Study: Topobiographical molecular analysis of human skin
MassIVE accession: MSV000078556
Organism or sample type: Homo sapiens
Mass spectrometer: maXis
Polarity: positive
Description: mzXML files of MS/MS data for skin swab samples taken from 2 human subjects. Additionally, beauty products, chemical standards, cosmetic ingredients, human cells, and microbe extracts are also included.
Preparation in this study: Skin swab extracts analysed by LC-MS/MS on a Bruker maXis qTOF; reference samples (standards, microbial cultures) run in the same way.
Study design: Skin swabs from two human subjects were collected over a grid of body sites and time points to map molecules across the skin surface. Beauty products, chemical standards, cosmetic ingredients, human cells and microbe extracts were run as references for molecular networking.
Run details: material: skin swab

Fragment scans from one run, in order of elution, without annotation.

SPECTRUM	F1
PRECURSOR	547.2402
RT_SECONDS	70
m/z (Th)         Rel. Int. [%]
---------------------------------
144.077          11
146.059          28
159.090          6
170.058          10
188.068          65
189.072          21
205.096          100
205.134          5
206.096          14
207.102          6
337.101          13
338.100          8
365.135          9
392.682          5

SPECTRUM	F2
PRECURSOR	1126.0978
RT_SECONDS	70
m/z (Th)         Rel. Int. [%]
---------------------------------
146.057          16
188.068          100
189.073          14
205.096          86
206.099          18
209.080          5
249.060          6
411.966          5
632.820          5
677.959          6
789.995          5
904.518          6
922.010          29
923.006          8

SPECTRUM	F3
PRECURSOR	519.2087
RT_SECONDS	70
m/z (Th)         Rel. Int. [%]
---------------------------------
118.063          11
130.061          7
144.080          26
146.059          48
159.092          9
170.059          13
188.068          84
189.073          19
205.097          100
206.101          12
231.173          7
253.007          7
337.109          19
444.533          7

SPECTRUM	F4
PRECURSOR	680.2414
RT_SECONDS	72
m/z (Th)         Rel. Int. [%]
---------------------------------
227.083          4
337.106          75
338.109          12
339.110          5
351.032          4
365.134          100
365.200          5
366.137          31
370.018          4
390.110          4
400.148          5
506.112          7
560.144          4
573.864          4

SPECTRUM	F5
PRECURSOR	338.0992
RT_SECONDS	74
m/z (Th)         Rel. Int. [%]
---------------------------------
107.083          17
117.071          17
118.064          23
123.045          19
132.081          25
135.104          19
144.998          20
146.058          64
159.985          18
188.068          100
189.070          24
205.094          60
224.088          19
251.088          22

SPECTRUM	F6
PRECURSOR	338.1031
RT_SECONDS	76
m/z (Th)         Rel. Int. [%]
---------------------------------
109.099          12
111.091          10
118.065          13
128.044          11
142.065          17
146.059          19
147.062          10
157.041          12
175.073          12
188.070          43
205.096          35
210.074          11
299.283          11
338.105          100

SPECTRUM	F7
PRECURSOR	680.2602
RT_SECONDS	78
m/z (Th)         Rel. Int. [%]
---------------------------------
104.074          4
167.065          4
274.988          3
337.104          47
338.105          5
339.103          5
355.033          3
365.133          100
366.137          20
367.139          9
369.113          8
495.010          4
526.093          4
606.957          3

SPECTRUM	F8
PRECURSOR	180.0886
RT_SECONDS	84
m/z (Th)         Rel. Int. [%]
---------------------------------
118.040          14
120.058          13
125.107          12
143.104          45
144.109          19
145.015          12
155.037          20
165.087          18
170.991          14
171.084          100
172.082          20
173.085          15
178.096          26
180.089          78

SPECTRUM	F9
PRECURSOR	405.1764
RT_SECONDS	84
m/z (Th)         Rel. Int. [%]
---------------------------------
141.018          16
173.047          15
199.063          34
217.075          23
227.062          13
235.081          14
245.067          100
246.072          18
263.077          38
264.082          15
341.155          32
351.203          11
359.171          22
360.174          22

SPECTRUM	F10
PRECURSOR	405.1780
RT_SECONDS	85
m/z (Th)         Rel. Int. [%]
---------------------------------
108.996          22
123.011          10
149.057          13
155.038          13
181.050          11
199.063          27
217.073          13
244.066          8
245.068          100
246.071          21
253.073          9
263.079          48
342.165          9
359.174          44

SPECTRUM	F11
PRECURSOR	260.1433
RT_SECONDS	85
m/z (Th)         Rel. Int. [%]
---------------------------------
118.053          9
125.094          10
130.056          7
143.104          22
151.114          7
171.086          19
180.089          100
181.050          14
199.062          13
214.030          9
217.074          16
242.025          7
243.027          15
245.070          12

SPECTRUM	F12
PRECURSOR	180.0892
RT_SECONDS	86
m/z (Th)         Rel. Int. [%]
---------------------------------
97.098           17
97.968           21
119.049          16
137.063          20
141.065          16
141.955          24
143.106          63
151.074          15
159.968          23
162.080          16
163.072          16
171.086          88
178.095          22
180.089          100

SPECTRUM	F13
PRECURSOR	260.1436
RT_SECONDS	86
m/z (Th)         Rel. Int. [%]
---------------------------------
105.034          8
126.984          8
142.949          8
143.104          19
144.059          8
162.077          7
171.084          27
172.090          8
180.089          100
181.051          13
199.061          26
243.034          16
245.066          16
245.098          10

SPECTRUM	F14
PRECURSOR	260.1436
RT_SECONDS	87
m/z (Th)         Rel. Int. [%]
---------------------------------
107.084          11
118.045          20
125.093          11
126.098          12
143.103          12
171.085          14
180.090          100
181.054          12
199.064          20
217.074          14
235.081          10
243.026          11
245.068          12
258.241          14

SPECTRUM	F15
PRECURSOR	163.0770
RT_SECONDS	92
m/z (Th)         Rel. Int. [%]
---------------------------------
97.994           5
101.984          7
103.061          11
105.031          64
106.040          20
107.038          9
124.071          8
126.986          7
144.002          8
144.075          5
150.062          9
163.074          100

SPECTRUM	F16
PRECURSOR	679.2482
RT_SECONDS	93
m/z (Th)         Rel. Int. [%]
---------------------------------
173.046          7
230.017          7
241.192          6
243.096          6
337.103          87
338.106          33
338.182          6
339.191          7
365.134          100
366.137          28
495.214          7
574.627          7
588.685          7
676.268          8

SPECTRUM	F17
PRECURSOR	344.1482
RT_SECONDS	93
m/z (Th)         Rel. Int. [%]
---------------------------------
97.868           4
105.033          41
106.035          11
123.076          4
129.051          5
163.073          100
164.077          12
183.099          29
184.099          6
185.113          4
199.022          4
203.115          4
279.135          4
328.076          7

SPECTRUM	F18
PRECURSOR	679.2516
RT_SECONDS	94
m/z (Th)         Rel. Int. [%]
---------------------------------
105.028          5
209.083          6
306.936          5
337.102          49
338.102          8
338.339          5
364.995          5
365.133          100
366.137          25
367.140          11
413.169          6
444.051          6
504.937          6
556.706          6

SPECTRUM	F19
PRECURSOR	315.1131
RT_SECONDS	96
m/z (Th)         Rel. Int. [%]
---------------------------------
97.067           5
104.074          5
105.031          43
106.035          8
133.062          5
136.078          5
149.012          5
149.058          100
150.062          18
159.982          5
163.060          5
177.089          25
267.165          5
313.158          15

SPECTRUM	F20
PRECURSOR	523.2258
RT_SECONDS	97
m/z (Th)         Rel. Int. [%]
---------------------------------
151.035          6
291.150          5
311.067          5
322.932          5
365.132          100
366.138          24
367.143          12
367.228          5
368.147          5
378.128          5
454.947          5
489.479          5
507.227          5
509.190          6

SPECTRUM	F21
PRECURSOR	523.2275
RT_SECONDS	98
m/z (Th)         Rel. Int. [%]
---------------------------------
179.066          9
223.072          8
232.918          7
311.134          6
337.102          18
365.135          100
366.137          29
366.996          6
399.047          6
433.089          6
452.931          6
498.475          6
507.527          6
507.994          8

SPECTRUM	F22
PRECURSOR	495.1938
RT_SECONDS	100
m/z (Th)         Rel. Int. [%]
---------------------------------
127.007          10
151.043          7
155.002          6
286.861          6
337.102          100
338.100          26
339.099          6
339.144          7
380.087          6
383.105          9
395.105          8
408.656          6
476.168          6
492.236          8

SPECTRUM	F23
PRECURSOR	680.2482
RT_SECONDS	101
m/z (Th)         Rel. Int. [%]
---------------------------------
219.025          7
229.053          7
321.105          7
330.945          6
337.103          96
338.109          10
365.135          100
366.138          43
367.140          7
383.092          11
410.132          7
431.084          7
481.065          7
491.116          7

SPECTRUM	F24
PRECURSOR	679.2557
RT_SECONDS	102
m/z (Th)         Rel. Int. [%]
---------------------------------
112.093          4
135.115          4
249.918          5
337.102          70
338.116          10
340.093          4
365.135          100
366.138          17
367.145          4
421.679          4
434.157          5
456.718          4
539.101          5
589.979          5

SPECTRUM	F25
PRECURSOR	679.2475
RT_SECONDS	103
m/z (Th)         Rel. Int. [%]
---------------------------------
196.063          6
337.027          5
337.102          52
337.206          5
338.108          20
339.173          5
349.127          5
351.080          7
355.186          5
365.133          100
366.136          35
367.091          5
367.141          18
413.145          6

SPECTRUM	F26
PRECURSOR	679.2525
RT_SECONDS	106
m/z (Th)         Rel. Int. [%]
---------------------------------
149.055          5
288.935          6
337.102          72
338.108          20
339.107          17
339.158          5
365.133          100
366.139          21
367.137          5
415.116          5
497.961          6
592.589          6
593.267          6
601.528          6

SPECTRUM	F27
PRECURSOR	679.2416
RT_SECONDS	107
m/z (Th)         Rel. Int. [%]
---------------------------------
139.047          5
225.042          5
290.089          5
337.103          68
338.106          14
344.144          5
364.149          5
365.134          100
366.138          35
367.132          7
370.374          5
505.183          5
602.025          5
677.277          5

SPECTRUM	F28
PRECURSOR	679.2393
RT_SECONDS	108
m/z (Th)         Rel. Int. [%]
---------------------------------
107.052          5
300.050          7
337.102          54
338.100          15
339.112          5
365.133          100
366.137          41
430.103          5
441.036          7
442.105          5
601.523          6
603.011          5
652.059          5
676.320          6

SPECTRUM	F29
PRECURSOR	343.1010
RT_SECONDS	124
m/z (Th)         Rel. Int. [%]
---------------------------------
105.033          64
111.006          5
123.004          5
123.044          5
126.032          5
140.048          6
163.073          100
164.078          28
181.047          19
182.056          7
193.048          23
199.176          6
261.142          6
326.220          5

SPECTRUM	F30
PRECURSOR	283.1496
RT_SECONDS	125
m/z (Th)         Rel. Int. [%]
---------------------------------
107.083          5
125.051          5
139.110          6
167.080          5
168.040          5
217.079          5
219.069          6
234.148          5
251.090          5
265.093          5
265.138          10
266.172          5
281.135          13
283.149          100

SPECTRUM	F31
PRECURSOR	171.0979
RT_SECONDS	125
m/z (Th)         Rel. Int. [%]
---------------------------------
93.033           5
109.027          19
109.062          3
110.029          4
111.007          7
125.057          8
126.030          15
141.053          82
142.056          6
151.035          5
151.051          3
160.000          2
169.048          69
171.099          100

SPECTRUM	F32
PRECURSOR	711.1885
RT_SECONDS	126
m/z (Th)         Rel. Int. [%]
---------------------------------
127.037          32
135.042          17
139.033          25
259.060          15
289.068          32
290.070          20
291.084          42
365.134          100
366.135          57
367.142          36
409.092          24
427.103          21
439.097          17
579.154          55

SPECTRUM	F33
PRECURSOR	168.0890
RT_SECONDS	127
m/z (Th)         Rel. Int. [%]
---------------------------------
106.038          4
111.006          12
112.046          8
117.089          8
121.047          5
123.042          5
129.023          5
131.106          13
132.059          5
132.110          5
149.116          55
150.121          10
166.140          4
168.089          100

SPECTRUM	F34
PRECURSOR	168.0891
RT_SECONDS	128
m/z (Th)         Rel. Int. [%]
---------------------------------
110.033          10
112.043          12
117.089          25
118.051          9
122.039          9
123.043          12
131.106          40
149.117          86
150.117          16
159.081          9
165.980          12
166.064          10
166.092          10
168.089          100

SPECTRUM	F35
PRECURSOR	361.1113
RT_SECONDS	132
m/z (Th)         Rel. Int. [%]
---------------------------------
105.032          21
106.037          12
125.061          10
149.058          9
163.073          100
164.074          18
181.049          45
182.056          12
185.080          15
208.093          11
260.131          9
268.072          8
343.104          16
359.169          9

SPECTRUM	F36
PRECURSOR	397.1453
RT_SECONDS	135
m/z (Th)         Rel. Int. [%]
---------------------------------
98.982           5
123.039          6
143.118          6
167.068          41
168.068          8
182.072          5
191.070          5
209.076          100
210.082          14
249.095          5
319.237          6
333.134          7
345.130          21
363.145          6

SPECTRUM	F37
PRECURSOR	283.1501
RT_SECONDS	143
m/z (Th)         Rel. Int. [%]
---------------------------------
91.055           8
109.099          7
135.115          7
151.040          7
168.112          8
200.100          8
247.247          7
249.104          9
249.154          9
265.104          8
265.138          11
281.077          8
281.134          22
283.149          100

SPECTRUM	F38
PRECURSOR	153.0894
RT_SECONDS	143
m/z (Th)         Rel. Int. [%]
---------------------------------
93.031           17
94.035           5
105.034          7
107.083          5
109.025          6
110.033          9
110.066          5
125.059          100
125.095          8
126.064          20
127.123          7
132.045          5
135.044          6
140.038          5

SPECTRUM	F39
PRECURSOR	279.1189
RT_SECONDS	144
m/z (Th)         Rel. Int. [%]
---------------------------------
120.080          26
121.081          8
122.094          7
125.056          8
149.136          6
150.043          7
163.100          6
171.093          6
180.049          6
206.073          6
259.024          9
261.200          6
277.099          8
279.117          100

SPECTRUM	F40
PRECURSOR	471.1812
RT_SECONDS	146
m/z (Th)         Rel. Int. [%]
---------------------------------
124.996          5
137.136          6
149.050          9
181.052          9
192.069          8
207.063          5
209.082          10
210.085          8
243.082          15
283.156          9
341.120          6
433.167          5
469.153          7
471.181          100

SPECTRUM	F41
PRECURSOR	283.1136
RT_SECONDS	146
m/z (Th)         Rel. Int. [%]
---------------------------------
93.070           18
133.027          18
157.011          19
171.103          18
171.975          19
193.084          26
204.071          18
209.110          28
235.156          19
247.133          29
259.074          19
265.140          72
281.131          90
283.114          100

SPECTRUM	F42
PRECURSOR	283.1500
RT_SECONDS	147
m/z (Th)         Rel. Int. [%]
---------------------------------
99.077           4
136.088          4
182.092          5
187.109          6
190.979          5
191.166          4
193.051          4
209.077          6
211.098          5
247.135          6
265.143          19
266.142          4
281.133          13
283.150          100

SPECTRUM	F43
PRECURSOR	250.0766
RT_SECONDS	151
m/z (Th)         Rel. Int. [%]
---------------------------------
95.046           7
98.973           20
105.068          8
108.048          8
125.097          9
133.098          11
149.096          10
173.138          12
184.055          29
193.060          11
201.001          9
216.145          7
219.013          9
250.075          100

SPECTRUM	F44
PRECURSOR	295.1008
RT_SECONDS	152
m/z (Th)         Rel. Int. [%]
---------------------------------
91.052           33
97.029           29
115.038          100
133.048          64
143.106          28
145.048          49
180.035          34
180.093          33
191.064          30
192.091          34
218.081          33
225.089          31
259.166          29
277.084          42

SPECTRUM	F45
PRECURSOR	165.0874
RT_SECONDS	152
m/z (Th)         Rel. Int. [%]
---------------------------------
103.054          14
105.033          100
108.053          13
109.105          14
125.094          19
131.048          22
132.045          13
137.077          14
146.123          13
149.098          23
149.965          13
150.052          14
163.073          52
165.086          90

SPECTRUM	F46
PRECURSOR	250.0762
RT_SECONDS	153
m/z (Th)         Rel. Int. [%]
---------------------------------
105.072          22
110.973          22
137.084          24
149.094          28
151.112          25
173.131          22
179.103          23
185.037          22
205.135          22
208.110          22
220.053          23
229.068          22
232.072          23
250.073          100

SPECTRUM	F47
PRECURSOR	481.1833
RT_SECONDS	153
m/z (Th)         Rel. Int. [%]
---------------------------------
122.034          15
137.058          100
151.037          16
225.103          12
266.093          10
283.092          8
285.111          20
297.108          26
309.115          10
315.121          78
316.126          22
328.126          9
337.100          13
433.168          9

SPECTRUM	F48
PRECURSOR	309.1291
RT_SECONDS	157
m/z (Th)         Rel. Int. [%]
---------------------------------
95.046           7
167.060          7
181.053          11
191.073          8
191.106          10
201.112          8
210.059          8
224.100          8
234.084          9
251.110          7
284.069          7
293.185          8
307.146          12
309.130          100

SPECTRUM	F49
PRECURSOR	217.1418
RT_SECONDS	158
m/z (Th)         Rel. Int. [%]
---------------------------------
125.095          16
141.089          13
143.992          6
154.036          13
167.106          11
175.060          8
183.096          10
184.107          8
196.084          7
201.106          16
215.017          7
215.065          9
215.116          8
217.141          100

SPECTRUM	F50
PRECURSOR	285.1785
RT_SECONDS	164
m/z (Th)         Rel. Int. [%]
---------------------------------
109.067          6
152.110          6
165.084          8
181.120          6
221.159          8
225.054          6
236.750          6
251.124          23
266.137          8
267.169          100
268.170          16
283.100          8
283.151          19
285.181          30

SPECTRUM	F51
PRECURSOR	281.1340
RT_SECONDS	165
m/z (Th)         Rel. Int. [%]
---------------------------------
105.066          7
116.072          14
121.025          7
123.040          9
140.042          8
167.113          12
181.123          8
185.089          10
199.106          7
245.132          8
251.124          9
270.058          7
279.121          15
281.135          100

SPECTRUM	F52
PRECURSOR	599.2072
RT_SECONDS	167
m/z (Th)         Rel. Int. [%]
---------------------------------
162.091          13
167.070          16
184.043          11
219.107          12
283.152          24
309.180          11
337.111          20
339.180          13
365.135          14
399.140          14
411.196          14
417.148          32
435.161          15
599.207          100

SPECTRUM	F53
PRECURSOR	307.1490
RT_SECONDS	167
m/z (Th)         Rel. Int. [%]
---------------------------------
119.047          7
125.065          8
164.151          7
181.048          19
207.103          7
219.098          9
251.130          9
253.051          7
268.059          8
289.141          12
291.056          7
293.083          7
305.138          10
307.150          100

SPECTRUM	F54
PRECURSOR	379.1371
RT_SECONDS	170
m/z (Th)         Rel. Int. [%]
---------------------------------
151.034          10
167.069          22
181.049          61
182.048          10
185.045          10
207.063          100
208.066          15
233.117          10
241.088          11
301.103          12
305.134          12
329.096          13
333.133          60
334.131          17

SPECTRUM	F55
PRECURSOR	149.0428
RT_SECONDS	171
m/z (Th)         Rel. Int. [%]
---------------------------------
105.032          100
106.039          27
109.099          25
118.047          35
119.082          32
121.106          25
122.061          27
133.014          48
134.017          25
139.047          28

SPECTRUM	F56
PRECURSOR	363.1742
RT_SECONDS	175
m/z (Th)         Rel. Int. [%]
---------------------------------
105.034          31
122.034          30
133.066          39
137.059          100
138.060          22
151.038          23
151.074          26
163.072          92
164.076          28
177.005          26
189.091          25
282.090          57
295.130          52
361.182          29

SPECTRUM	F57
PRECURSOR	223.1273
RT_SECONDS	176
m/z (Th)         Rel. Int. [%]
---------------------------------
121.064          3
123.120          3
126.049          3
163.132          12
167.103          4
175.071          3
185.110          4
197.144          3
201.077          4
207.137          4
209.148          4
214.119          14
214.162          3
223.129          100

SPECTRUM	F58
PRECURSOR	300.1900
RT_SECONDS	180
m/z (Th)         Rel. Int. [%]
---------------------------------
109.100          10
151.118          7
158.092          9
177.090          30
181.082          10
185.112          7
199.092          9
248.066          7
249.144          11
267.154          21
282.179          30
283.177          7
298.171          9
300.192          100

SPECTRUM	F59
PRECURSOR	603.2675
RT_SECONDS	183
m/z (Th)         Rel. Int. [%]
---------------------------------
181.051          8
189.044          4
207.061          7
209.047          18
227.057          32
228.062          5
245.069          39
263.077          14
361.128          4
365.131          5
415.163          100
416.166          23
417.165          5
419.158          6

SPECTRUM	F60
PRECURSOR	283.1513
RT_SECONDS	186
m/z (Th)         Rel. Int. [%]
---------------------------------
103.075          12
105.031          8
107.048          12
119.086          8
123.079          11
131.087          9
147.079          23
149.140          8
156.138          8
183.096          14
209.111          9
247.143          9
281.126          19
283.149          100
